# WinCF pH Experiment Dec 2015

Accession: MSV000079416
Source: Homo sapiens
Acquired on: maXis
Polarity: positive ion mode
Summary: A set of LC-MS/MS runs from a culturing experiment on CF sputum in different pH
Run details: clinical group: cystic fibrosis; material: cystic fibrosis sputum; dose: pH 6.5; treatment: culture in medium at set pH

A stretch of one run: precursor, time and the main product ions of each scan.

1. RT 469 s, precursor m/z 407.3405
100.0762 = 5 / 129.9798 = 5 / 133.0895 = 6 / 134.1004 = 5 / 184.0747 = 11 / 207.1624 = 5 / 222.0945 = 5 / 251.0358 = 4 / 294.2170 = 5 / 317.1947 = 5 / 319.1885 = 6 / 392.2474 = 5 / 405.3323 = 12 / 407.3411 = 100

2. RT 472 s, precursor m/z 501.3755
95.0909 = 12 / 129.0880 = 13 / 185.0726 = 9 / 185.1267 = 9 / 214.0193 = 9 / 226.2554 = 11 / 243.0560 = 10 / 254.2841 = 18 / 255.2805 = 11 / 273.2849 = 9 / 342.3150 = 9 / 347.1909 = 10 / 354.3205 = 10 / 501.3755 = 100

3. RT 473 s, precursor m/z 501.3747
129.0887 = 18 / 131.0290 = 9 / 153.0601 = 9 / 167.0936 = 9 / 171.1354 = 9 / 198.9704 = 9 / 199.0237 = 9 / 254.2849 = 12 / 264.2643 = 11 / 272.1196 = 9 / 283.1224 = 9 / 343.2021 = 10 / 374.6997 = 9 / 501.3756 = 100

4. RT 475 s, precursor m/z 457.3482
92.1101 = 8 / 106.0469 = 9 / 126.0997 = 9 / 141.0669 = 9 / 159.0896 = 8 / 168.0739 = 8 / 184.0689 = 8 / 266.1450 = 8 / 378.3166 = 12 / 380.3192 = 8 / 382.3651 = 11 / 438.3379 = 24 / 439.3427 = 11 / 457.3472 = 100

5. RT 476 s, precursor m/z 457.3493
144.0803 = 10 / 184.0730 = 12 / 189.0317 = 16 / 191.1826 = 11 / 289.2089 = 13 / 301.9977 = 10 / 313.1980 = 20 / 317.2123 = 12 / 339.2909 = 13 / 372.2830 = 12 / 418.1828 = 11 / 438.3341 = 25 / 442.3776 = 13 / 457.3495 = 100

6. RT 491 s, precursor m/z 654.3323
124.0869 = 37 / 126.0561 = 25 / 126.1065 = 15 / 147.1181 = 15 / 176.0684 = 15 / 264.2661 = 15 / 349.2274 = 17 / 371.2827 = 19 / 393.0798 = 17 / 401.1519 = 15 / 581.2435 = 70 / 582.2465 = 33 / 637.3063 = 100 / 638.3115 = 19

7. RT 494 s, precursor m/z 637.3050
147.1133 = 7 / 184.0707 = 7 / 337.0232 = 13 / 393.0864 = 18 / 394.0897 = 6 / 469.1147 = 11 / 470.1203 = 7 / 496.4584 = 7 / 525.1786 = 29 / 526.1799 = 11 / 581.2441 = 100 / 582.2469 = 43 / 583.2490 = 6 / 637.3050 = 42

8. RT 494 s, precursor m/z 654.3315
264.2636 = 48 / 265.2726 = 27 / 337.2343 = 25 / 338.2352 = 14 / 380.2652 = 14 / 510.4511 = 16 / 525.1788 = 25 / 581.2418 = 98 / 582.2468 = 32 / 582.3602 = 13 / 583.2587 = 16 / 637.3046 = 100 / 638.3071 = 54 / 639.3149 = 13

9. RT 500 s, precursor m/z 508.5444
127.0369 = 10 / 155.0100 = 13 / 223.0946 = 9 / 242.1829 = 16 / 256.2630 = 14 / 308.1506 = 10 / 352.2394 = 10 / 364.2644 = 9 / 369.3418 = 9 / 377.3982 = 10 / 386.2312 = 9 / 397.3627 = 10 / 447.3441 = 9 / 508.5450 = 100

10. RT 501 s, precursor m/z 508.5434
112.0371 = 7 / 147.0506 = 8 / 155.0116 = 8 / 164.9164 = 7 / 166.1185 = 8 / 195.0968 = 9 / 203.1023 = 7 / 210.0882 = 8 / 366.2322 = 7 / 381.2892 = 7 / 388.2888 = 8 / 411.3812 = 10 / 448.3643 = 6 / 508.5448 = 100

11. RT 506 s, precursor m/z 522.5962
98.9816 = 12 / 104.1092 = 12 / 150.9865 = 13 / 173.1318 = 13 / 184.0736 = 13 / 257.2599 = 14 / 272.2945 = 13 / 278.2565 = 12 / 296.2645 = 12 / 351.2997 = 14 / 442.3651 = 14 / 478.2964 = 19 / 519.4044 = 18 / 522.5947 = 100

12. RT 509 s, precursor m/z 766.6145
184.0726 = 38 / 220.1653 = 12 / 221.1734 = 100 / 222.1763 = 15 / 250.1752 = 96 / 251.1816 = 17 / 266.1717 = 35 / 362.3019 = 13 / 408.3082 = 18 / 409.3090 = 10 / 623.5025 = 26 / 624.5082 = 14 / 625.5059 = 9 / 628.5300 = 9

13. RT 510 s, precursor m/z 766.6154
164.0053 = 15 / 184.0704 = 58 / 185.0760 = 20 / 220.1653 = 16 / 221.1726 = 100 / 222.1821 = 35 / 250.1768 = 66 / 251.1796 = 20 / 266.1701 = 53 / 362.2977 = 21 / 363.3008 = 15 / 623.5020 = 47 / 624.5062 = 37 / 625.5091 = 17

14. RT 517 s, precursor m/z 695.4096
138.0562 = 45 / 168.0659 = 31 / 184.0734 = 30 / 186.0778 = 29 / 204.0866 = 100 / 205.0888 = 40 / 227.1026 = 20 / 248.1560 = 18 / 321.2011 = 19 / 339.1484 = 23 / 366.1391 = 68 / 536.5059 = 44 / 551.4974 = 20 / 552.5329 = 32

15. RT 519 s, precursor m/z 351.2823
136.1246 = 12 / 161.1271 = 10 / 184.0724 = 100 / 215.1404 = 11 / 247.1329 = 12 / 250.2270 = 11 / 256.2597 = 12 / 257.1866 = 11 / 264.2657 = 32 / 265.2659 = 18 / 265.2896 = 11 / 275.2636 = 12 / 305.2956 = 10 / 315.1940 = 13

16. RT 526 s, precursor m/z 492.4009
96.9257 = 14 / 97.1039 = 15 / 98.9847 = 23 / 155.0142 = 28 / 159.1198 = 14 / 213.1652 = 18 / 254.2456 = 29 / 280.1666 = 14 / 306.3142 = 16 / 322.3564 = 14 / 379.4284 = 14 / 431.3130 = 17 / 473.3878 = 13 / 492.4016 = 100

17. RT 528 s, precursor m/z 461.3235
95.0833 = 8 / 125.0974 = 8 / 165.1643 = 9 / 193.1366 = 8 / 195.0975 = 8 / 233.1132 = 8 / 244.2633 = 8 / 254.2385 = 8 / 302.2123 = 8 / 322.2816 = 8 / 334.3441 = 9 / 336.1823 = 9 / 389.2298 = 9 / 461.3214 = 100

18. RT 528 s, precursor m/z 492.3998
111.1175 = 10 / 184.0815 = 11 / 187.1582 = 14 / 213.1595 = 12 / 254.2465 = 23 / 305.1604 = 11 / 336.2552 = 13 / 361.1525 = 11 / 371.2881 = 15 / 397.3668 = 11 / 404.3198 = 11 / 431.3180 = 17 / 443.3695 = 11 / 492.3980 = 100

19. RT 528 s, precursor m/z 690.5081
164.0345 = 9 / 184.0719 = 100 / 239.2302 = 11 / 251.1452 = 8 / 275.1187 = 9 / 280.2585 = 9 / 298.2889 = 8 / 311.2483 = 11 / 365.1401 = 9 / 549.4866 = 35 / 550.4857 = 22 / 551.4031 = 9 / 551.5021 = 26 / 599.3889 = 8

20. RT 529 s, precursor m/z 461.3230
94.0664 = 7 / 95.0813 = 7 / 95.1046 = 9 / 99.0469 = 7 / 111.1174 = 7 / 140.0678 = 7 / 155.0117 = 7 / 172.1211 = 7 / 176.9507 = 7 / 184.0707 = 7 / 185.0727 = 8 / 278.2135 = 7 / 285.1464 = 7 / 461.3223 = 100

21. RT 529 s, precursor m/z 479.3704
111.0818 = 14 / 122.1050 = 17 / 126.0686 = 16 / 155.0092 = 15 / 254.2471 = 16 / 267.2555 = 16 / 359.3262 = 19 / 417.3030 = 15 / 418.2965 = 41 / 419.3440 = 100 / 420.3482 = 30 / 451.1935 = 15 / 477.3578 = 32 / 479.3746 = 43

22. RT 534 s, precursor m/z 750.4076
159.1148 = 15 / 184.0715 = 100 / 193.1613 = 12 / 307.2927 = 14 / 337.2779 = 12 / 361.2725 = 51 / 363.2908 = 18 / 375.2848 = 14 / 386.2780 = 13 / 392.2938 = 22 / 709.3773 = 49 / 710.3876 = 56 / 711.3828 = 23 / 712.3772 = 14

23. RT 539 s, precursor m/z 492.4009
123.1198 = 6 / 160.0766 = 6 / 184.0700 = 7 / 201.2482 = 5 / 254.2478 = 22 / 255.1345 = 5 / 267.1480 = 8 / 282.2735 = 6 / 303.1841 = 6 / 361.1766 = 7 / 433.3172 = 9 / 474.3976 = 6 / 490.4467 = 5 / 492.4020 = 100

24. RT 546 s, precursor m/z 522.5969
140.1455 = 9 / 155.1430 = 8 / 163.1446 = 9 / 254.2478 = 47 / 255.2507 = 15 / 267.1541 = 14 / 268.2883 = 9 / 282.2803 = 11 / 282.3156 = 11 / 326.2533 = 9 / 339.2913 = 20 / 375.3197 = 10 / 520.3994 = 34 / 522.5950 = 100

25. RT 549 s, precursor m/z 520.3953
109.0755 = 8 / 125.0685 = 8 / 135.1176 = 8 / 145.1022 = 10 / 221.1156 = 7 / 237.1137 = 7 / 244.2603 = 9 / 253.1444 = 7 / 254.2449 = 100 / 255.2477 = 16 / 459.3407 = 12 / 477.3452 = 9 / 518.3273 = 9 / 520.3968 = 35

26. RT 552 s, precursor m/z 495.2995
126.0752 = 14 / 130.0864 = 14 / 133.1033 = 15 / 135.1152 = 15 / 173.1292 = 16 / 184.0740 = 17 / 185.1240 = 17 / 254.2477 = 43 / 272.2556 = 22 / 424.3521 = 14 / 455.3138 = 19 / 493.3979 = 16 / 493.5094 = 16 / 495.3005 = 100

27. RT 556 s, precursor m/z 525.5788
241.2132 = 14 / 268.2975 = 30 / 270.2772 = 36 / 282.3137 = 12 / 283.2609 = 100 / 286.3073 = 16 / 287.3163 = 12 / 344.3179 = 12 / 488.5939 = 11 / 506.5709 = 20 / 507.5294 = 16 / 522.5958 = 63 / 523.5962 = 45 / 525.5742 = 51

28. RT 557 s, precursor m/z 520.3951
109.1029 = 4 / 254.2463 = 100 / 254.3054 = 5 / 255.2518 = 21 / 267.1556 = 10 / 268.2601 = 4 / 399.3341 = 4 / 434.3404 = 4 / 461.3593 = 5 / 462.3603 = 5 / 471.5206 = 4 / 506.5198 = 5 / 520.3941 = 49

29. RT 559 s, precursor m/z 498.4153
109.0982 = 12 / 123.1152 = 12 / 163.1510 = 9 / 171.0997 = 9 / 177.0589 = 9 / 177.1330 = 10 / 244.2195 = 9 / 254.2448 = 100 / 259.1092 = 8 / 272.2554 = 47 / 272.2918 = 16 / 273.2914 = 10 / 477.8268 = 8 / 496.3228 = 9

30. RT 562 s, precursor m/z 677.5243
149.0236 = 15 / 165.1131 = 15 / 184.0723 = 44 / 245.1151 = 18 / 264.2662 = 14 / 276.1317 = 15 / 338.3407 = 24 / 402.3553 = 14 / 536.5035 = 100 / 537.5097 = 52 / 538.5183 = 43 / 539.5212 = 17 / 675.5091 = 44 / 675.5988 = 21

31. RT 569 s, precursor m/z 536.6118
133.1056 = 13 / 254.2488 = 15 / 264.2636 = 20 / 268.2648 = 59 / 270.3307 = 13 / 282.2796 = 17 / 475.4090 = 22 / 476.3854 = 19 / 476.4208 = 31 / 492.5475 = 16 / 502.4938 = 13 / 533.4335 = 19 / 534.4168 = 19 / 536.6115 = 100

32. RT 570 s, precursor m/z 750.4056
146.9824 = 14 / 158.9645 = 14 / 184.0721 = 100 / 185.0773 = 17 / 186.0774 = 11 / 361.2810 = 23 / 363.2831 = 13 / 385.2726 = 20 / 389.3051 = 24 / 694.5268 = 12 / 709.3832 = 38 / 710.3973 = 18 / 711.3758 = 26 / 712.3770 = 18

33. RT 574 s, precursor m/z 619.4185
123.1153 = 20 / 124.0870 = 28 / 264.2635 = 20 / 313.2875 = 21 / 339.2811 = 27 / 361.2693 = 20 / 481.4226 = 21 / 499.3755 = 34 / 499.4128 = 28 / 500.3676 = 23 / 559.3950 = 51 / 561.4441 = 56 / 617.5029 = 57 / 619.4224 = 100

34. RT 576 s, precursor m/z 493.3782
126.0976 = 11 / 226.2526 = 23 / 254.2804 = 19 / 282.3243 = 10 / 350.2760 = 10 / 396.3703 = 10 / 405.3257 = 75 / 406.3279 = 25 / 433.3210 = 72 / 434.3256 = 29 / 434.3680 = 10 / 451.3305 = 100 / 490.3889 = 11 / 493.3828 = 12

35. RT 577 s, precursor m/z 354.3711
99.0489 = 5 / 116.1134 = 5 / 124.9993 = 29 / 166.0626 = 8 / 184.0718 = 100 / 185.0739 = 11 / 217.1059 = 5 / 264.2672 = 51 / 265.2716 = 12 / 284.2935 = 14 / 285.2970 = 7 / 300.2870 = 6 / 352.3613 = 6 / 354.3724 = 11

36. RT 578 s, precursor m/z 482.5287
95.0841 = 6 / 99.0746 = 7 / 254.2821 = 29 / 255.2888 = 12 / 258.2812 = 7 / 259.2887 = 8 / 336.3754 = 8 / 347.2021 = 7 / 441.2896 = 11 / 464.5262 = 12 / 465.5204 = 8 / 480.5122 = 13 / 480.5442 = 8 / 482.5280 = 100

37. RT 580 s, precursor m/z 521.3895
254.2446 = 36 / 255.2406 = 25 / 255.2867 = 25 / 267.1540 = 55 / 282.2733 = 19 / 282.3152 = 20 / 286.3137 = 20 / 322.1967 = 100 / 323.2005 = 46 / 459.3741 = 25 / 461.3559 = 28 / 506.5605 = 20 / 519.3677 = 28 / 521.3838 = 34

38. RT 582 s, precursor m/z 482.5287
223.2512 = 2 / 226.2511 = 3 / 227.2574 = 3 / 254.2826 = 25 / 255.2897 = 4 / 258.2773 = 9 / 259.2825 = 5 / 282.3142 = 5 / 286.3081 = 2 / 366.4094 = 3 / 464.5155 = 19 / 465.5268 = 6 / 480.5080 = 20 / 482.5290 = 100

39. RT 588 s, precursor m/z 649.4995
121.1010 = 8 / 139.0991 = 5 / 252.2651 = 15 / 264.2668 = 100 / 265.2714 = 15 / 282.2794 = 20 / 283.2805 = 12 / 467.3819 = 5 / 558.4612 = 5 / 589.4822 = 7 / 646.6124 = 5 / 647.4524 = 20 / 647.5618 = 8 / 649.5009 = 37

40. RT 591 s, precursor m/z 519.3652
254.2512 = 32 / 268.2605 = 23 / 303.1943 = 23 / 309.2437 = 21 / 407.2405 = 39 / 433.3883 = 20 / 461.3571 = 37 / 477.3621 = 21 / 482.5272 = 30 / 504.5063 = 39 / 516.5402 = 20 / 517.4302 = 35 / 517.4767 = 26 / 519.3608 = 100

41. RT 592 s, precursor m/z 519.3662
97.1019 = 20 / 111.1174 = 21 / 124.0856 = 33 / 125.1307 = 18 / 177.1093 = 20 / 312.2539 = 18 / 449.3710 = 21 / 460.3855 = 19 / 461.3573 = 42 / 504.4955 = 18 / 517.4159 = 33 / 517.5129 = 20 / 517.6097 = 18 / 519.3590 = 100

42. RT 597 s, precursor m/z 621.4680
264.2690 = 92 / 265.2710 = 36 / 282.2788 = 100 / 335.2139 = 36 / 337.1778 = 29 / 340.3581 = 33 / 502.4367 = 38 / 510.5597 = 35 / 539.9992 = 28 / 559.3890 = 35 / 561.4438 = 76 / 562.4188 = 29 / 619.4142 = 83 / 621.4675 = 65

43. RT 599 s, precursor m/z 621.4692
252.2681 = 26 / 264.2677 = 100 / 264.3250 = 12 / 282.2770 = 24 / 342.2267 = 12 / 510.5535 = 12 / 540.0000 = 14 / 559.4280 = 17 / 561.4535 = 20 / 562.4470 = 14 / 618.5947 = 15 / 619.4302 = 21 / 619.6005 = 15 / 621.4689 = 38

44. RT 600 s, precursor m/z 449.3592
107.0483 = 43 / 126.0797 = 45 / 139.0720 = 44 / 144.0743 = 45 / 148.8763 = 46 / 157.0727 = 53 / 170.0591 = 48 / 254.2470 = 44 / 260.2530 = 47 / 275.1977 = 45 / 319.3013 = 43 / 332.2137 = 51 / 447.2997 = 100 / 447.3493 = 64

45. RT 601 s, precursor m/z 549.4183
267.1525 = 33 / 282.2774 = 100 / 283.2793 = 24 / 284.2531 = 16 / 285.2604 = 14 / 322.1996 = 15 / 487.3754 = 24 / 489.3883 = 33 / 490.3946 = 10 / 492.5497 = 49 / 493.5659 = 12 / 508.5390 = 19 / 547.3960 = 21 / 549.4180 = 31

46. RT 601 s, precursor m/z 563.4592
177.1621 = 23 / 268.2976 = 22 / 282.2782 = 22 / 296.2951 = 45 / 297.3020 = 22 / 501.3935 = 68 / 502.4047 = 24 / 503.4380 = 60 / 504.4474 = 22 / 560.4574 = 30 / 561.4049 = 60 / 561.4402 = 25 / 561.5215 = 23 / 563.4612 = 100

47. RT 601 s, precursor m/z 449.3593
95.0851 = 40 / 137.1283 = 42 / 149.0242 = 100 / 163.0733 = 37 / 254.2523 = 44 / 259.2020 = 40 / 283.2025 = 41 / 324.3723 = 37 / 336.2147 = 38 / 349.1418 = 39 / 375.3578 = 37 / 405.4234 = 48 / 447.3441 = 77 / 447.3869 = 37

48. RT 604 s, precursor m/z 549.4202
267.1546 = 32 / 282.2779 = 100 / 283.2806 = 39 / 322.1987 = 46 / 487.3781 = 31 / 488.3762 = 21 / 489.3878 = 32 / 490.3914 = 20 / 492.5444 = 38 / 508.5501 = 23 / 510.5606 = 21 / 547.4083 = 57 / 547.4421 = 34 / 549.4155 = 52

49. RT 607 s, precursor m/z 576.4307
209.1211 = 16 / 452.4016 = 17 / 456.3875 = 25 / 515.4062 = 100 / 516.4066 = 37 / 517.4155 = 25 / 520.5771 = 45 / 529.4399 = 23 / 573.4094 = 27 / 573.4451 = 18 / 573.4932 = 20 / 574.4539 = 19 / 574.6382 = 17 / 576.4308 = 29

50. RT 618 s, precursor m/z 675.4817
196.2234 = 8 / 292.3012 = 8 / 325.2731 = 13 / 424.2331 = 8 / 466.5337 = 9 / 555.4436 = 9 / 615.4585 = 22 / 615.5610 = 8 / 616.4615 = 9 / 617.5040 = 14 / 672.5758 = 9 / 673.5364 = 9 / 673.5770 = 10 / 675.4828 = 100

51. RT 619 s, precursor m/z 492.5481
95.0869 = 11 / 125.0593 = 10 / 147.1131 = 10 / 172.1130 = 11 / 187.0350 = 11 / 240.2097 = 11 / 264.2736 = 11 / 270.3213 = 11 / 282.2764 = 12 / 453.3742 = 11 / 489.3233 = 10 / 490.3728 = 14 / 490.5297 = 16 / 492.5472 = 100

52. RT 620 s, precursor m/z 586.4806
97.1038 = 3 / 125.0595 = 3 / 151.1527 = 3 / 159.1172 = 3 / 226.9407 = 3 / 247.2048 = 3 / 334.1964 = 4 / 401.4107 = 3 / 401.8729 = 3 / 527.4052 = 8 / 529.4296 = 5 / 529.4600 = 4 / 584.4899 = 3 / 586.4794 = 100

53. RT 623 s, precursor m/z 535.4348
97.1020 = 7 / 123.1179 = 5 / 137.0936 = 10 / 262.2558 = 8 / 264.2665 = 100 / 265.2683 = 11 / 282.2809 = 12 / 284.2342 = 5 / 475.3757 = 6 / 475.4085 = 16 / 519.5340 = 5 / 533.3876 = 9 / 533.4388 = 6 / 535.4282 = 9

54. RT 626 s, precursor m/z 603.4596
123.0939 = 24 / 124.0881 = 31 / 125.0696 = 26 / 125.0869 = 18 / 336.3246 = 15 / 483.4168 = 32 / 541.4509 = 16 / 543.4414 = 25 / 544.4423 = 18 / 545.4449 = 17 / 601.4629 = 21 / 601.5020 = 18 / 601.5420 = 16 / 603.4572 = 100

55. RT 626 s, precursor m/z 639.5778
111.0819 = 11 / 153.1695 = 15 / 216.1448 = 15 / 222.2340 = 14 / 225.1656 = 13 / 272.2117 = 13 / 321.2013 = 13 / 351.1622 = 14 / 485.4755 = 12 / 510.5596 = 17 / 618.6142 = 13 / 636.4971 = 12 / 637.4822 = 12 / 639.5776 = 100

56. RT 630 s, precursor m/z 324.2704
100.0345 = 7 / 112.0245 = 8 / 119.0817 = 7 / 125.0885 = 7 / 175.0939 = 8 / 177.1649 = 7 / 192.1074 = 7 / 210.1315 = 7 / 219.1390 = 10 / 241.1878 = 8 / 256.2598 = 8 / 283.3098 = 7 / 286.3225 = 10 / 324.2711 = 100

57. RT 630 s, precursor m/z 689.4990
128.1191 = 14 / 164.0141 = 16 / 209.0998 = 15 / 216.9199 = 14 / 325.2683 = 14 / 391.3347 = 15 / 425.4177 = 15 / 549.4847 = 19 / 550.5138 = 17 / 569.4752 = 18 / 631.4807 = 19 / 687.5430 = 17 / 687.5546 = 23 / 689.4973 = 100

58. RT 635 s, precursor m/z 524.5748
111.1133 = 13 / 269.3039 = 10 / 272.2924 = 12 / 282.3156 = 27 / 300.3249 = 11 / 322.3480 = 28 / 323.3496 = 12 / 382.3651 = 12 / 424.4112 = 27 / 480.5117 = 17 / 481.4326 = 19 / 481.5204 = 18 / 522.5953 = 100 / 524.5751 = 91

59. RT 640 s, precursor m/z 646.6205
166.0995 = 25 / 238.1505 = 15 / 262.2516 = 25 / 264.2685 = 100 / 282.2782 = 45 / 333.3492 = 15 / 336.3466 = 14 / 461.2783 = 16 / 576.4937 = 36 / 585.4970 = 16 / 587.4571 = 14 / 587.5348 = 18 / 609.4276 = 16 / 644.5998 = 15

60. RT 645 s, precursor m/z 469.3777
104.9706 = 16 / 118.0967 = 16 / 122.0984 = 18 / 177.1570 = 15 / 201.0932 = 16 / 242.2850 = 18 / 254.2445 = 25 / 287.1747 = 29 / 366.3732 = 16 / 375.4005 = 16 / 427.2881 = 16 / 466.5339 = 100 / 467.5402 = 99 / 469.3801 = 34
